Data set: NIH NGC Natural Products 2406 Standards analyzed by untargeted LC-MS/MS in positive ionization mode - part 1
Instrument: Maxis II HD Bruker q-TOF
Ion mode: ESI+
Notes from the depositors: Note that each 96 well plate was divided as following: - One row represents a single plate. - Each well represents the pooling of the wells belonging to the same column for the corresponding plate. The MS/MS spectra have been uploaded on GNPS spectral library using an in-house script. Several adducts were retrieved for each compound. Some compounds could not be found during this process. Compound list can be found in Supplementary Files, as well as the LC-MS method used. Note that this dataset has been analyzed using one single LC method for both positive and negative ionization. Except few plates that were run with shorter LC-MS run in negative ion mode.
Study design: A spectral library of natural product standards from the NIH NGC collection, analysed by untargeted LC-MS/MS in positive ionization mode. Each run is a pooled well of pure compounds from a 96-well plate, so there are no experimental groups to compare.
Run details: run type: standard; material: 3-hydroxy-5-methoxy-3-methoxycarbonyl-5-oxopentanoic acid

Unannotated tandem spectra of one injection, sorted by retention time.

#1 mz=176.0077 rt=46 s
#ProductMz,Height
72.989,4
76.998,28
77.988,8
81.999,3
86.002,54
86.991,7
95.009,100
96.006,7
104.013,47
105.012,14
106.999,22
109.985,4
116.006,28
146.006,13

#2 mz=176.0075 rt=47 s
#ProductMz,Height
76.999,9
79.020,7
86.002,42
86.993,13
95.008,100
96.009,7
99.979,5
104.014,38
115.973,5
116.004,29
116.994,7
125.008,7
128.009,4
146.005,13

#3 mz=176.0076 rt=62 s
#ProductMz,Height
77.986,6
78.994,5
86.003,67
95.009,100
96.001,13
99.007,5
104.013,20
106.987,7
107.993,5
110.985,5
116.008,34
117.008,9
119.991,5
125.014,16

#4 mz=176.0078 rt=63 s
#ProductMz,Height
72.990,5
77.988,7
77.999,8
85.982,7
86.003,43
86.992,10
95.008,100
96.001,15
104.013,19
107.000,11
116.005,35
125.011,8
134.976,5
146.009,17

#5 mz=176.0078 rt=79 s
#ProductMz,Height
72.991,5
76.998,18
86.004,59
86.998,18
91.004,4
95.008,100
95.998,8
104.013,54
108.005,4
109.021,4
116.005,12
118.950,4
125.009,9
128.000,4

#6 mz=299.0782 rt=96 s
#ProductMz,Height
79.020,100
93.068,4
95.091,7
97.034,4
101.023,7
107.085,4
112.990,5
143.033,24
149.134,7
193.067,4
201.119,5
204.107,5
205.194,11
221.069,6

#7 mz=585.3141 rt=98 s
#ProductMz,Height
241.114,4
285.102,3
303.114,3
367.194,2
368.177,12
369.177,2
385.203,9
386.198,2
425.199,5
439.213,4
467.209,7
567.310,3
568.298,2
585.320,100

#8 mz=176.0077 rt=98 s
#ProductMz,Height
76.998,14
86.004,28
86.992,13
95.009,100
96.007,7
97.996,5
99.003,7
104.014,32
107.001,14
107.989,4
109.988,4
116.003,6
118.992,4
125.011,10

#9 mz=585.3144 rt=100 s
#ProductMz,Height
241.112,3
257.110,3
285.101,4
303.114,3
367.193,3
368.176,16
385.202,13
386.189,4
425.195,8
439.212,7
467.208,11
567.302,3
568.300,3
585.319,100

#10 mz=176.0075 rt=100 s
#ProductMz,Height
76.997,13
85.976,8
86.004,59
86.993,16
95.010,100
96.000,18
102.953,5
104.012,26
107.000,8
116.006,28
117.004,7
117.999,4
125.016,6
147.008,5

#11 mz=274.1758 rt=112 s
#ProductMz,Height
70.066,20
84.062,19
84.081,18
85.084,17
102.092,100
112.042,14
122.095,10
138.089,9
144.103,15
165.101,9
168.102,14
194.114,9
201.122,59
243.131,30

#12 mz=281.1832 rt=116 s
#ProductMz,Height
76.041,12
84.081,40
85.087,51
100.038,35
102.091,72
112.039,15
137.105,10
138.090,11
144.102,17
154.086,19
162.974,13
165.108,12
201.122,100
243.138,22

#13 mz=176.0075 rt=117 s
#ProductMz,Height
71.990,4
76.998,14
86.003,41
86.993,11
87.997,6
94.977,6
95.009,100
96.002,9
97.994,7
104.013,43
106.998,8
116.006,23
125.014,10
146.009,18

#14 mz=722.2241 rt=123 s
#ProductMz,Height
295.060,25
307.056,7
325.070,100
326.074,13
329.330,5
335.088,6
349.070,15
350.064,7
391.084,12
409.093,8
427.111,19
445.113,13
607.166,64
608.179,23

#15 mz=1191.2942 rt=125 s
#ProductMz,Height
271.060,13
283.060,7
303.050,100
304.053,14
313.070,48
314.075,10
337.072,8
397.093,12
415.102,14
433.113,45
434.115,12
465.101,12
595.166,76
596.169,26

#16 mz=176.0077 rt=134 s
#ProductMz,Height
75.949,5
76.997,15
77.988,15
79.017,3
86.002,51
86.992,14
95.009,100
95.998,8
97.997,3
104.014,51
107.002,4
116.005,31
125.006,6
146.008,10

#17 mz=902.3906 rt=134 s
#ProductMz,Height
91.057,7
115.054,8
117.070,100
118.073,10
129.053,58
147.041,8
147.064,22
164.088,19
263.131,10
309.123,9
325.105,8
460.216,10
461.221,8
621.131,7

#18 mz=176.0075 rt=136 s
#ProductMz,Height
76.998,16
77.986,6
81.996,5
86.003,30
86.993,12
95.009,100
95.119,5
96.001,5
104.013,36
107.000,7
116.004,14
122.017,5
125.011,20
146.007,18

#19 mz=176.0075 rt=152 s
#ProductMz,Height
71.925,3
72.991,3
76.998,14
86.002,53
95.009,100
95.998,13
104.014,12
107.000,12
116.005,36
125.012,5
146.011,9

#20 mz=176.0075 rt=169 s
#ProductMz,Height
76.998,6
86.003,50
86.993,7
88.001,5
95.009,100
96.001,11
100.990,3
104.014,29
107.098,4
116.004,24
116.996,3
125.011,4
146.007,3

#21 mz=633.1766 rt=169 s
#ProductMz,Height
136.931,31
154.940,48
172.951,22
190.964,24
226.995,12
245.007,22
409.151,14
427.162,13
435.127,47
453.136,100
454.139,18
495.142,28
513.157,16
555.178,16

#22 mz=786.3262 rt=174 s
#ProductMz,Height
97.027,22
115.038,29
231.012,15
248.052,16
279.037,41
333.050,16
393.072,67
411.079,29
519.654,16
528.153,67
528.648,23
747.327,100
747.832,55
748.357,14

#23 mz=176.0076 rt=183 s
#ProductMz,Height
76.996,16
77.984,5
86.003,57
86.993,15
95.009,100
97.981,4
97.999,6
104.014,38
106.999,22
108.011,4
110.016,5
116.005,25
118.003,10
125.008,10

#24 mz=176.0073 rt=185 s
#ProductMz,Height
76.999,5
77.986,9
86.002,24
86.988,3
95.009,100
96.009,5
103.993,4
104.013,18
106.997,5
116.007,18
117.005,5
118.991,4
125.010,6
146.007,4

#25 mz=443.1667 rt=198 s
#ProductMz,Height
227.074,19
257.075,17
277.086,33
305.081,19
307.063,24
322.086,37
335.130,55
337.105,100
351.118,15
352.131,37
365.102,30
365.137,30
379.116,16
411.148,76

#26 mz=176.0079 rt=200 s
#ProductMz,Height
76.999,11
79.021,6
86.003,41
86.992,11
88.000,5
95.008,100
96.002,7
97.000,5
99.990,4
104.013,23
106.997,5
116.006,30
118.000,6
125.011,11

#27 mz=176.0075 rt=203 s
#ProductMz,Height
76.996,12
86.002,56
86.988,5
87.003,6
90.001,5
94.988,7
95.008,100
97.995,7
104.013,33
107.991,13
109.989,5
116.006,64
146.011,12
152.988,4

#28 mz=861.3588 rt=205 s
#ProductMz,Height
227.071,6
245.081,6
309.074,15
310.080,3
339.195,16
340.200,4
399.215,51
400.216,6
425.124,20
459.238,100
460.241,21

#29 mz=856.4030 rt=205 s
#ProductMz,Height
175.042,8
197.133,5
217.085,4
227.070,58
228.075,8
245.081,100
246.084,14
253.193,5
281.190,3
287.092,78
288.096,7
299.202,17
403.139,5
420.169,3

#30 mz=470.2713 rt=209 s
#ProductMz,Height
81.068,54
91.054,65
105.068,85
119.085,93
131.085,61
133.101,66
143.086,71
145.101,63
157.099,49
159.116,57
169.102,52
171.118,48
253.193,49
299.200,100
